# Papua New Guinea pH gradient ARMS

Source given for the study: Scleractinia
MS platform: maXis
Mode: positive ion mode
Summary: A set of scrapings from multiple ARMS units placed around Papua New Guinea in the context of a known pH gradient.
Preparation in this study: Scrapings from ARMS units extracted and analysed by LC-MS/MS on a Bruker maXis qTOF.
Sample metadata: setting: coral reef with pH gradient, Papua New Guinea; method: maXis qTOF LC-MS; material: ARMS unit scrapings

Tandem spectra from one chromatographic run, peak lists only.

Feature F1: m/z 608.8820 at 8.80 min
ProductMz = 135.005; 200.952; 200.990; 249.161; 268.938; 301.204; 336.910; 336.956; 576.379; 576.858; 576.885; 597.843; 606.390; 606.482
Abundance = 10; 100; 13; 12; 11; 12; 11; 12; 18; 10; 13; 15; 11; 11

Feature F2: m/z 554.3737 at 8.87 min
ProductMz = 120.988; 158.964; 200.954; 216.932; 223.098; 226.793; 226.948; 227.882; 368.217; 369.283; 412.239; 510.862; 552.582; 554.370
Abundance = 15; 20; 15; 18; 16; 17; 35; 19; 18; 15; 15; 17; 15; 100

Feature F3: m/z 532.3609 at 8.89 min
ProductMz = 159.974; 200.951; 226.956; 243.940; 249.102; 262.924; 288.923; 362.932; 373.148; 395.225; 472.335; 473.387; 474.301; 532.360
Abundance = 13; 11; 19; 13; 13; 18; 12; 12; 14; 16; 13; 15; 17; 100

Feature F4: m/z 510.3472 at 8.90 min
ProductMz = 104.107; 133.091; 158.968; 172.954; 200.951; 226.952; 288.927; 311.112; 374.129; 377.923; 398.996; 430.895; 443.805; 510.347
Abundance = 10; 13; 11; 11; 11; 15; 11; 10; 11; 10; 13; 12; 11; 100

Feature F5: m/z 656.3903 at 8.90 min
ProductMz = 104.107; 106.949; 208.001; 208.995; 242.934; 270.971; 301.140; 301.209; 357.356; 371.198; 377.161; 377.200; 446.908; 471.389
Abundance = 14; 21; 100; 23; 14; 13; 15; 15; 15; 16; 13; 13; 14; 37

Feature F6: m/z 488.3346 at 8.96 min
ProductMz = 124.112; 176.035; 188.134; 200.947; 226.958; 336.921; 353.257; 412.889; 421.184; 448.327; 485.123; 486.044; 486.376; 488.332
Abundance = 7; 8; 8; 9; 10; 8; 10; 9; 8; 8; 8; 10; 9; 100

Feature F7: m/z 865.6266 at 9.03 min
ProductMz = 226.952; 270.980; 336.942; 362.919; 430.907; 440.293; 476.894; 507.134; 525.826; 557.865; 800.651; 828.660; 864.127; 865.630
Abundance = 10; 9; 10; 9; 10; 11; 10; 11; 9; 11; 9; 9; 13; 100

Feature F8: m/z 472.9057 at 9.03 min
ProductMz = 124.125; 174.956; 184.886; 194.934; 200.952; 201.955; 242.936; 243.942; 271.082; 325.275; 399.185; 405.216; 457.240; 471.328
Abundance = 19; 20; 16; 11; 100; 20; 18; 14; 14; 14; 14; 10; 13; 27

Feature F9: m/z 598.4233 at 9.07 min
ProductMz = 107.970; 174.956; 195.003; 200.949; 226.958; 311.125; 326.902; 383.170; 475.395; 476.412; 531.467; 555.377; 556.380; 557.385
Abundance = 11; 11; 15; 11; 18; 14; 13; 13; 11; 11; 10; 100; 33; 15

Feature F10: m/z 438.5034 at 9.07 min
ProductMz = 159.959; 166.082; 184.075; 187.035; 214.246; 220.935; 254.285; 263.123; 278.753; 315.115; 339.196; 411.845; 420.280; 438.500
Abundance = 5; 6; 5; 5; 6; 5; 8; 5; 5; 7; 6; 7; 6; 100

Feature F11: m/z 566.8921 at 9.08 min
ProductMz = 90.976; 116.061; 133.099; 155.138; 157.097; 158.964; 176.093; 177.143; 209.129; 225.156; 226.951; 237.164; 247.160; 565.326
Abundance = 9; 9; 8; 9; 8; 45; 10; 10; 10; 9; 100; 9; 11; 8

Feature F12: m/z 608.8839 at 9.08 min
ProductMz = 124.998; 129.991; 158.966; 200.952; 226.952; 273.169; 336.925; 337.922; 433.247; 439.533; 547.267; 548.281; 577.375; 607.287
Abundance = 10; 10; 10; 100; 8; 9; 21; 11; 9; 9; 24; 21; 8; 30

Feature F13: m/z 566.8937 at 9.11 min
ProductMz = 109.064; 138.100; 158.964; 159.114; 211.157; 217.162; 221.138; 226.951; 237.164; 253.201; 298.226; 390.269; 415.318; 476.364
Abundance = 13; 12; 30; 13; 14; 14; 13; 100; 15; 12; 12; 13; 13; 29

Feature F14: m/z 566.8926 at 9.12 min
ProductMz = 135.118; 158.963; 161.098; 161.130; 171.117; 175.144; 176.151; 178.129; 183.118; 199.113; 226.950; 227.955; 335.238; 475.353
Abundance = 18; 59; 11; 13; 13; 27; 16; 14; 17; 12; 100; 17; 12; 12

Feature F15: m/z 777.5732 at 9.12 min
ProductMz = 168.081; 184.074; 200.951; 226.947; 284.897; 333.212; 362.923; 438.501; 438.882; 472.900; 584.922; 620.754; 650.894; 777.568
Abundance = 20; 16; 32; 19; 21; 21; 17; 67; 22; 15; 17; 16; 16; 100

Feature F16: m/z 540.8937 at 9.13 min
ProductMz = 129.987; 158.962; 200.952; 226.950; 227.954; 240.961; 242.945; 265.965; 268.933; 277.148; 336.931; 374.894; 453.303; 499.819
Abundance = 18; 15; 100; 43; 11; 9; 11; 13; 14; 11; 10; 12; 10; 10

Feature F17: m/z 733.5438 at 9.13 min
ProductMz = 106.950; 184.073; 200.960; 226.951; 255.983; 294.978; 393.300; 394.300; 397.315; 399.245; 446.873; 452.274; 566.908; 733.535
Abundance = 20; 21; 22; 40; 17; 18; 92; 18; 21; 23; 17; 21; 17; 100

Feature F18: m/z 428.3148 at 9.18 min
ProductMz = 90.975; 109.025; 109.103; 123.119; 128.103; 158.963; 159.125; 171.119; 174.079; 226.955; 263.179; 312.296; 361.323; 399.402
Abundance = 16; 20; 46; 18; 17; 100; 17; 16; 16; 23; 14; 14; 16; 15

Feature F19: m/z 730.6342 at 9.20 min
ProductMz = 159.967; 200.963; 212.169; 226.956; 228.969; 243.947; 336.936; 360.327; 362.931; 393.300; 394.301; 394.874; 395.302; 430.934
Abundance = 4; 4; 4; 5; 5; 4; 4; 7; 5; 100; 24; 4; 9; 4

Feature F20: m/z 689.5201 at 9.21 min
ProductMz = 217.102; 226.958; 298.082; 336.932; 349.275; 394.949; 413.260; 414.275; 415.272; 429.229; 472.916; 540.895; 608.891; 689.521
Abundance = 10; 7; 7; 11; 8; 7; 12; 8; 7; 7; 7; 7; 7; 100

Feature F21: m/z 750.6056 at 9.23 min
ProductMz = 158.958; 175.126; 200.953; 226.950; 255.981; 256.083; 279.094; 393.303; 413.270; 413.883; 414.274; 441.298; 522.417; 712.387
Abundance = 8; 7; 7; 18; 8; 7; 7; 26; 100; 7; 11; 7; 7; 12

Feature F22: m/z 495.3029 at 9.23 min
ProductMz = 90.975; 109.100; 121.102; 150.001; 157.086; 158.965; 186.063; 226.952; 303.113; 309.053; 335.259; 430.310; 432.770; 495.305
Abundance = 13; 14; 6; 10; 14; 51; 10; 20; 5; 10; 9; 10; 13; 100

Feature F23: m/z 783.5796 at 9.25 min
ProductMz = 125.000; 184.076; 185.078; 226.953; 310.927; 379.910; 393.297; 394.302; 404.915; 413.268; 414.271; 430.914; 446.917; 514.882
Abundance = 9; 39; 18; 13; 15; 9; 100; 35; 11; 62; 28; 9; 13; 11

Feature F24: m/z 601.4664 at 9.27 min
ProductMz = 197.966; 200.944; 226.955; 235.136; 261.106; 263.124; 311.125; 313.059; 321.207; 328.001; 331.913; 415.261; 545.331; 601.461
Abundance = 8; 8; 11; 8; 7; 9; 7; 8; 8; 7; 7; 7; 13; 100

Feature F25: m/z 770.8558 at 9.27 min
ProductMz = 184.073; 226.951; 294.939; 300.901; 338.947; 362.926; 393.303; 394.306; 413.259; 414.269; 430.909; 498.910; 635.454; 722.857
Abundance = 26; 100; 39; 19; 15; 86; 20; 17; 16; 26; 37; 41; 14; 17

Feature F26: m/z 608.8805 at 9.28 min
ProductMz = 128.954; 129.986; 158.963; 173.121; 200.952; 226.948; 227.002; 271.987; 291.975; 336.930; 362.237; 362.916; 571.029; 607.300
Abundance = 13; 15; 24; 16; 100; 19; 13; 13; 13; 43; 16; 17; 15; 17

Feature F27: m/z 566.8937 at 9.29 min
ProductMz = 90.981; 133.098; 158.965; 173.083; 174.082; 177.133; 182.172; 226.951; 227.964; 246.968; 275.191; 276.180; 282.087; 498.914
Abundance = 11; 9; 41; 8; 9; 8; 9; 100; 9; 9; 9; 11; 11; 9

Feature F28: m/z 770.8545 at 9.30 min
ProductMz = 104.101; 136.006; 158.964; 184.073; 226.953; 268.957; 294.939; 335.109; 362.927; 413.269; 429.257; 430.917; 434.912; 498.908
Abundance = 12; 12; 15; 41; 100; 12; 34; 14; 73; 12; 12; 27; 15; 13

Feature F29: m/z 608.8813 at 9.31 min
ProductMz = 158.970; 184.068; 200.953; 226.954; 229.975; 238.937; 283.325; 336.930; 385.181; 447.898; 498.834; 556.919; 605.418; 606.437
Abundance = 10; 9; 100; 32; 8; 9; 10; 25; 9; 10; 8; 9; 14; 10

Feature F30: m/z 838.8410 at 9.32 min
ProductMz = 226.953; 294.937; 329.222; 362.931; 430.917; 451.401; 497.226; 498.900; 503.432; 566.879; 631.854; 650.875; 777.492; 778.528
Abundance = 31; 9; 7; 27; 100; 7; 7; 11; 6; 11; 8; 6; 11; 7

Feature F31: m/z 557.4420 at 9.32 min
ProductMz = 125.067; 158.961; 162.071; 197.077; 200.958; 216.922; 228.962; 239.131; 282.900; 288.934; 431.924; 483.276; 545.899; 557.440
Abundance = 11; 16; 14; 11; 9; 10; 9; 11; 10; 9; 10; 13; 11; 100

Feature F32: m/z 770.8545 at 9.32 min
ProductMz = 158.967; 184.074; 226.955; 227.952; 294.944; 362.925; 363.938; 364.925; 385.228; 407.264; 413.269; 430.914; 431.916; 768.593
Abundance = 10; 40; 100; 16; 11; 83; 13; 11; 12; 10; 35; 27; 10; 17

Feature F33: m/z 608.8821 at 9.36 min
ProductMz = 135.006; 158.961; 200.954; 201.957; 226.955; 227.066; 227.955; 253.868; 265.959; 268.956; 336.930; 362.927; 393.297; 446.909
Abundance = 8; 12; 100; 10; 8; 12; 9; 10; 8; 13; 25; 9; 10; 11

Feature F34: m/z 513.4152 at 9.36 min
ProductMz = 107.965; 158.963; 175.147; 184.079; 200.941; 226.946; 239.963; 251.073; 353.224; 411.117; 473.314; 508.989; 511.354; 513.415
Abundance = 12; 11; 10; 12; 13; 21; 12; 10; 17; 10; 11; 12; 13; 100

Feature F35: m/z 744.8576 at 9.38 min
ProductMz = 174.934; 200.956; 226.953; 265.960; 336.928; 352.215; 378.914; 404.915; 430.916; 472.899; 540.887; 540.991; 643.185; 683.239
Abundance = 23; 18; 30; 15; 26; 14; 16; 27; 33; 100; 15; 14; 14; 14

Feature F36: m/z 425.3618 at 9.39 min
ProductMz = 128.070; 137.130; 197.077; 217.023; 226.952; 265.146; 267.104; 301.144; 315.117; 345.125; 411.326; 421.017; 425.358
Abundance = 14; 15; 10; 10; 13; 10; 8; 10; 14; 14; 9; 5; 100

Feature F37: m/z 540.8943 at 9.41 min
ProductMz = 129.987; 135.003; 158.971; 200.953; 201.962; 202.962; 214.065; 226.955; 252.891; 271.889; 272.907; 355.133; 379.929; 385.125
Abundance = 10; 9; 10; 100; 20; 11; 12; 11; 11; 12; 10; 11; 8; 10

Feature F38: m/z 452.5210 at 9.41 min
ProductMz = 124.933; 158.966; 200.942; 201.954; 224.160; 226.948; 242.289; 256.302; 329.242; 413.272; 450.233; 450.296; 452.517
Abundance = 7; 6; 3; 8; 11; 8; 11; 8; 7; 10; 10; 4; 100

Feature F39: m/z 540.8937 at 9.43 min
ProductMz = 107.968; 129.988; 158.968; 193.185; 195.140; 200.953; 201.957; 226.950; 265.953; 303.143; 336.808; 390.176; 438.300; 538.590
Abundance = 19; 19; 14; 17; 16; 100; 15; 17; 19; 16; 15; 22; 16; 19

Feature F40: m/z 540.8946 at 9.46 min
ProductMz = 123.044; 129.989; 130.996; 135.003; 142.939; 200.952; 226.948; 265.966; 267.110; 268.941; 270.970; 271.060; 491.377; 539.271
Abundance = 12; 10; 9; 13; 16; 100; 42; 13; 15; 9; 15; 15; 11; 11

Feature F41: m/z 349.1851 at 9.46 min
ProductMz = 138.031; 144.971; 211.207; 226.039; 263.127; 287.150; 303.157; 337.188; 347.146; 347.172; 349.182
Abundance = 23; 9; 17; 22; 22; 18; 16; 25; 26; 23; 100

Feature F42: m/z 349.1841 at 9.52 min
ProductMz = 126.093; 161.120; 213.009; 235.132; 347.150; 349.186
Abundance = 14; 3; 10; 7; 9; 100

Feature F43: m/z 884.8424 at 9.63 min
ProductMz = 200.949; 226.951; 336.919; 337.918; 338.969; 378.905; 466.529; 467.535; 540.892; 608.882; 610.892; 784.867; 816.589; 818.617
Abundance = 15; 56; 24; 15; 18; 17; 100; 38; 23; 19; 15; 15; 15; 28

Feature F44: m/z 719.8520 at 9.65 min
ProductMz = 158.967; 200.956; 226.952; 227.966; 242.930; 243.941; 310.929; 362.925; 375.339; 378.909; 379.925; 430.916; 466.541; 467.543
Abundance = 32; 22; 100; 17; 18; 40; 30; 28; 22; 26; 17; 25; 24; 19

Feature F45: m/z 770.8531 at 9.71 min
ProductMz = 196.073; 226.953; 294.943; 362.926; 404.921; 430.912; 431.921; 498.904; 499.901; 566.886; 567.892; 568.905; 634.860; 636.886
Abundance = 15; 48; 16; 100; 16; 98; 19; 71; 13; 38; 12; 17; 13; 19

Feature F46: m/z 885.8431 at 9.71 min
ProductMz = 158.967; 184.070; 226.955; 338.956; 362.930; 404.916; 466.535; 467.538; 468.546; 527.321; 624.860; 624.954; 818.597; 819.585
Abundance = 8; 7; 13; 7; 7; 7; 100; 23; 17; 7; 7; 8; 9; 10

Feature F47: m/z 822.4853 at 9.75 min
ProductMz = 129.987; 158.966; 226.956; 336.932; 362.927; 421.214; 430.915; 486.906; 498.890; 635.537; 637.520; 744.845; 812.834; 819.638
Abundance = 45; 52; 88; 100; 95; 52; 49; 45; 44; 49; 41; 58; 44; 55

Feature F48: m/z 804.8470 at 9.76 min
ProductMz = 158.977; 226.951; 228.960; 242.922; 277.968; 294.946; 356.193; 362.924; 430.912; 441.296; 472.894; 498.915; 532.843; 760.833
Abundance = 20; 100; 19; 24; 19; 19; 22; 58; 31; 34; 20; 19; 21; 22

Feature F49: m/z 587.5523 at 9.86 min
ProductMz = 135.001; 158.969; 159.966; 165.089; 180.991; 226.950; 230.938; 247.189; 265.972; 362.924; 472.903; 584.596; 585.490; 587.545
Abundance = 17; 30; 20; 17; 21; 53; 18; 20; 25; 18; 30; 17; 21; 100

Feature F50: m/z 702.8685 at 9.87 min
ProductMz = 158.964; 200.954; 226.951; 227.955; 242.918; 274.161; 294.938; 295.943; 305.141; 362.925; 430.908; 431.910; 492.566; 501.333
Abundance = 24; 9; 100; 5; 9; 6; 21; 5; 6; 36; 21; 7; 5; 5

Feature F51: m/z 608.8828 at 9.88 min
ProductMz = 90.973; 129.984; 158.962; 200.952; 201.957; 226.953; 265.971; 268.962; 270.987; 289.149; 336.927; 362.933; 404.916; 607.378
Abundance = 14; 16; 17; 100; 22; 31; 20; 12; 12; 12; 19; 17; 18; 12

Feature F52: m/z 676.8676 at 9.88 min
ProductMz = 158.961; 200.954; 226.951; 232.923; 242.921; 270.966; 336.928; 362.924; 401.945; 403.951; 404.913; 434.887; 472.901; 594.806
Abundance = 29; 21; 43; 13; 15; 13; 100; 30; 14; 13; 73; 13; 39; 13

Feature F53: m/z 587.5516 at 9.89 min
ProductMz = 158.965; 197.994; 226.953; 243.945; 362.924; 381.046; 382.816; 417.380; 472.904; 551.327; 584.451; 584.710; 585.482; 587.544
Abundance = 20; 12; 50; 12; 12; 18; 14; 15; 20; 16; 13; 12; 19; 100

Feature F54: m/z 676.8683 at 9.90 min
ProductMz = 106.967; 158.961; 200.955; 226.951; 242.930; 305.175; 336.925; 337.934; 404.918; 430.909; 472.902; 472.913; 540.876; 570.851
Abundance = 16; 15; 21; 86; 24; 14; 100; 21; 47; 17; 14; 37; 15; 14

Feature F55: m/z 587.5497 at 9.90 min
ProductMz = 129.987; 158.962; 174.935; 176.986; 200.953; 226.952; 226.990; 228.958; 265.972; 278.109; 336.928; 338.932; 396.870; 587.550
Abundance = 16; 28; 18; 13; 15; 21; 14; 13; 19; 14; 15; 18; 15; 100

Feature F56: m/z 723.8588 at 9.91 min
ProductMz = 135.009; 226.951; 243.938; 244.925; 263.129; 265.961; 362.934; 402.951; 404.927; 430.917; 449.206; 472.904; 692.840; 721.437
Abundance = 20; 100; 21; 17; 15; 13; 20; 15; 19; 29; 19; 18; 14; 15

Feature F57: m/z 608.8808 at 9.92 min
ProductMz = 135.003; 158.963; 197.978; 200.953; 226.953; 228.965; 242.921; 243.936; 249.108; 284.264; 285.133; 320.876; 336.933; 379.925
Abundance = 10; 10; 10; 100; 40; 9; 14; 9; 9; 12; 9; 9; 15; 9

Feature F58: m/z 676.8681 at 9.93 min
ProductMz = 90.975; 158.966; 200.950; 226.948; 336.924; 404.918; 404.981; 441.309; 469.931; 472.904; 473.893; 540.904; 582.861; 608.889
Abundance = 12; 15; 38; 40; 100; 43; 14; 12; 11; 17; 13; 20; 15; 12

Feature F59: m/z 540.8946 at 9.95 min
ProductMz = 132.987; 135.001; 158.965; 200.953; 205.040; 226.955; 230.927; 263.124; 268.931; 283.281; 302.111; 330.237; 405.197; 474.400
Abundance = 12; 13; 29; 100; 15; 17; 13; 14; 12; 13; 14; 12; 14; 12

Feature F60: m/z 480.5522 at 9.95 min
ProductMz = 141.987; 158.967; 211.033; 279.133; 320.866; 343.314; 347.327; 349.295; 406.203; 411.188; 441.301; 475.497; 478.522; 480.548
Abundance = 6; 4; 4; 4; 4; 6; 5; 4; 5; 4; 5; 5; 4; 100

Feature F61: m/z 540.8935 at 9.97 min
ProductMz = 129.984; 135.000; 158.966; 174.938; 176.931; 200.952; 226.956; 227.953; 261.148; 269.064; 310.933; 355.860; 378.908; 539.244
Abundance = 12; 8; 9; 8; 8; 100; 29; 8; 9; 8; 9; 8; 10; 8

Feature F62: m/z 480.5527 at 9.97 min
ProductMz = 129.986; 140.956; 195.100; 237.106; 239.120; 242.945; 294.951; 322.992; 365.182; 413.268; 477.729; 478.199; 478.268; 480.548
Abundance = 11; 6; 7; 6; 6; 9; 10; 8; 6; 7; 7; 7; 8; 100

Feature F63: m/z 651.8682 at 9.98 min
ProductMz = 106.959; 140.961; 158.966; 174.977; 200.952; 226.952; 227.953; 228.952; 242.925; 243.939; 320.867; 414.284; 489.893; 649.414
Abundance = 16; 17; 38; 14; 34; 100; 14; 19; 30; 47; 14; 15; 14; 17

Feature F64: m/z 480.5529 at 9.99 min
ProductMz = 113.000; 140.957; 200.956; 214.257; 242.283; 256.304; 271.324; 332.105; 350.959; 369.829; 411.199; 441.354; 464.194; 480.546
Abundance = 4; 4; 3; 3; 4; 4; 4; 3; 4; 5; 4; 4; 3; 100

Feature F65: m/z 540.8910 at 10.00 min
ProductMz = 108.960; 128.954; 158.969; 199.995; 200.954; 226.951; 235.109; 243.949; 265.949; 268.940; 306.934; 475.331; 479.305; 538.372
Abundance = 10; 10; 18; 11; 100; 14; 14; 13; 11; 9; 10; 10; 9; 11

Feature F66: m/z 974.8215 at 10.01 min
ProductMz = 140.070; 158.964; 226.952; 265.962; 362.925; 430.914; 431.926; 498.899; 500.236; 566.894; 567.915; 634.878; 635.933; 702.874
Abundance = 24; 37; 84; 20; 29; 100; 22; 65; 22; 57; 21; 28; 20; 21

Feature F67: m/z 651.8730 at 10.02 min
ProductMz = 124.081; 158.964; 193.006; 200.955; 226.953; 243.938; 244.946; 268.948; 280.116; 336.926; 357.159; 362.923; 378.917; 444.858
Abundance = 20; 58; 17; 30; 100; 42; 18; 18; 17; 25; 18; 22; 16; 18

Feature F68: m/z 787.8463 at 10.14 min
ProductMz = 159.967; 176.977; 226.954; 242.922; 294.939; 310.932; 378.912; 379.919; 430.913; 446.899; 514.904; 545.411; 581.464; 784.407
Abundance = 16; 17; 100; 24; 33; 21; 24; 16; 22; 15; 22; 15; 14; 15

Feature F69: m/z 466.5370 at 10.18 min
ProductMz = 129.984; 135.008; 158.965; 195.101; 214.249; 221.075; 223.092; 226.950; 242.289; 263.175; 296.156; 349.199; 397.264; 466.534
Abundance = 9; 12; 24; 9; 13; 9; 10; 44; 9; 13; 13; 14; 10; 100

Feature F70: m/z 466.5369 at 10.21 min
ProductMz = 129.988; 137.144; 158.965; 161.137; 197.975; 226.954; 243.291; 265.966; 267.149; 349.207; 363.182; 401.254; 464.320; 466.536
Abundance = 15; 8; 20; 7; 9; 14; 8; 13; 7; 8; 8; 7; 9; 100

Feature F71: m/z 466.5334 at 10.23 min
ProductMz = 128.949; 129.987; 158.966; 159.966; 162.009; 226.954; 242.286; 309.156; 377.037; 390.250; 423.322; 448.103; 464.293; 466.534
Abundance = 17; 42; 74; 17; 13; 22; 16; 12; 15; 12; 15; 16; 20; 100

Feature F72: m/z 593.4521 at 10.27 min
ProductMz = 226.950; 231.963; 238.962; 255.971; 264.935; 447.886; 449.331; 467.882; 472.111; 480.934; 590.744; 591.264; 591.407; 593.448
Abundance = 96; 49; 46; 100; 42; 49; 64; 48; 46; 44; 51; 46; 46; 94

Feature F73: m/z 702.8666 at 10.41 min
ProductMz = 158.965; 226.953; 294.944; 295.945; 362.928; 363.935; 430.916
Abundance = 13; 100; 12; 5; 27; 4; 9

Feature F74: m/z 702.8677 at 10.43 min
ProductMz = 158.965; 226.952; 227.955; 294.939; 362.928; 363.933; 430.913
Abundance = 12; 100; 5; 7; 19; 4; 12

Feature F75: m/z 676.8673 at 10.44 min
ProductMz = 184.073; 200.952; 226.954; 265.960; 266.971; 336.930; 362.925; 401.935; 404.914; 430.908; 430.937; 472.901; 544.345; 674.405
Abundance = 20; 68; 100; 34; 24; 88; 31; 35; 24; 26; 25; 46; 46; 30

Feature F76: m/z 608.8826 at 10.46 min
ProductMz = 129.987; 135.008; 158.965; 200.952; 201.953; 226.951; 227.957; 243.941; 265.964; 270.987; 309.979; 336.926; 362.932; 544.330
Abundance = 15; 7; 17; 100; 10; 34; 7; 8; 8; 7; 7; 22; 7; 9

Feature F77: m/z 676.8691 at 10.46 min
ProductMz = 158.963; 198.959; 226.954; 242.920; 265.967; 270.974; 336.927; 362.960; 404.913; 405.921; 430.913; 472.899; 474.937; 650.843
Abundance = 34; 21; 55; 19; 32; 24; 100; 17; 42; 18; 37; 62; 21; 27

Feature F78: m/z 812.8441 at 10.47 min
ProductMz = 158.964; 226.950; 312.908; 401.929; 404.912; 430.910; 469.927; 472.904; 537.916; 540.896; 566.891; 608.885; 665.245; 680.322
Abundance = 24; 100; 17; 25; 27; 16; 20; 18; 22; 26; 19; 38; 16; 21

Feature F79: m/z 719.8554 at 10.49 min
ProductMz = 158.963; 226.952; 242.934; 243.943; 270.966; 271.000; 310.996; 312.011; 312.035; 378.901; 379.929; 480.553; 498.907; 651.304
Abundance = 25; 100; 16; 16; 13; 14; 14; 13; 16; 17; 15; 14; 14; 18

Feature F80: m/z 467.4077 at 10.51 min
ProductMz = 129.990; 158.965; 197.977; 223.092; 226.952; 265.963; 308.195; 318.801; 356.335; 357.139; 365.195; 464.312; 465.299; 467.410
Abundance = 13; 25; 14; 8; 17; 8; 10; 9; 10; 7; 8; 7; 9; 100

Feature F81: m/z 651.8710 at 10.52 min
ProductMz = 142.932; 158.963; 226.952; 227.956; 240.965; 242.924; 243.939; 265.963; 266.086; 345.150; 375.945; 378.923; 472.887; 648.546
Abundance = 17; 40; 100; 16; 17; 16; 31; 41; 16; 17; 16; 21; 17; 16

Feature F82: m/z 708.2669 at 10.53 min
ProductMz = 226.952; 325.180; 362.924; 430.913; 435.100; 437.335; 438.348; 495.563; 505.321; 667.237; 668.244; 669.242; 670.243; 705.458
Abundance = 78; 19; 32; 21; 17; 41; 37; 16; 23; 100; 43; 35; 21; 21

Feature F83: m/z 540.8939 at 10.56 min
ProductMz = 130.992; 132.986; 135.004; 200.955; 221.974; 265.962; 289.223; 336.924; 362.260; 362.931; 493.430; 497.279; 509.796; 539.320
Abundance = 14; 13; 12; 100; 14; 11; 11; 24; 12; 13; 15; 12; 13; 12

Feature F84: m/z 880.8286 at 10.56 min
ProductMz = 226.954; 268.969; 336.934; 362.934; 404.937; 420.899; 430.921; 472.899; 499.909; 540.905; 567.886; 573.358; 574.331; 605.919
Abundance = 100; 23; 30; 31; 29; 18; 36; 27; 17; 40; 18; 27; 18; 20

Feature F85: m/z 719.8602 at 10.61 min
ProductMz = 90.973; 158.964; 200.953; 226.951; 242.921; 243.936; 294.944; 311.926; 336.943; 349.244; 362.926; 378.915; 401.927; 498.309
Abundance = 18; 31; 18; 100; 38; 37; 24; 20; 19; 19; 29; 22; 20; 21

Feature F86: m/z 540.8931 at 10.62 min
ProductMz = 129.989; 133.965; 158.962; 159.964; 197.981; 200.954; 219.062; 226.949; 253.187; 267.055; 279.237; 282.301; 436.191; 539.266
Abundance = 25; 12; 23; 15; 15; 100; 13; 36; 13; 13; 12; 12; 15; 16

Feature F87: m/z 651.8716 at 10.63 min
ProductMz = 107.965; 158.963; 200.954; 226.952; 243.945; 244.980; 265.967; 336.924; 362.927; 369.299; 378.903; 404.917; 534.364; 649.535
Abundance = 19; 62; 18; 100; 27; 17; 43; 17; 40; 17; 16; 19; 18; 18

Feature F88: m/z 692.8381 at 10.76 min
ProductMz = 158.964; 200.953; 216.926; 226.954; 270.979; 294.933; 348.993; 354.897; 362.920; 430.915; 494.574; 500.901; 612.832; 689.477
Abundance = 20; 30; 28; 100; 13; 15; 15; 15; 18; 14; 13; 14; 13; 16

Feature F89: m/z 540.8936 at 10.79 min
ProductMz = 129.987; 130.988; 135.007; 158.967; 167.066; 200.955; 221.972; 226.955; 263.133; 265.959; 268.069; 270.979; 409.165; 539.345
Abundance = 20; 10; 10; 10; 11; 100; 11; 23; 14; 18; 10; 11; 13; 14

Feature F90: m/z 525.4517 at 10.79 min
ProductMz = 129.996; 182.964; 185.896; 205.111; 221.086; 226.961; 265.972; 294.945; 301.154; 336.928; 353.908; 370.160; 523.323; 525.453
Abundance = 9; 5; 6; 6; 6; 11; 6; 6; 5; 6; 5; 6; 6; 100

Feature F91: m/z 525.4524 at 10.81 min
ProductMz = 127.078; 135.010; 158.969; 187.990; 191.036; 200.946; 202.059; 261.146; 287.124; 298.913; 427.272; 522.634; 523.335; 525.448
Abundance = 6; 6; 5; 6; 5; 11; 6; 6; 6; 5; 5; 6; 5; 100
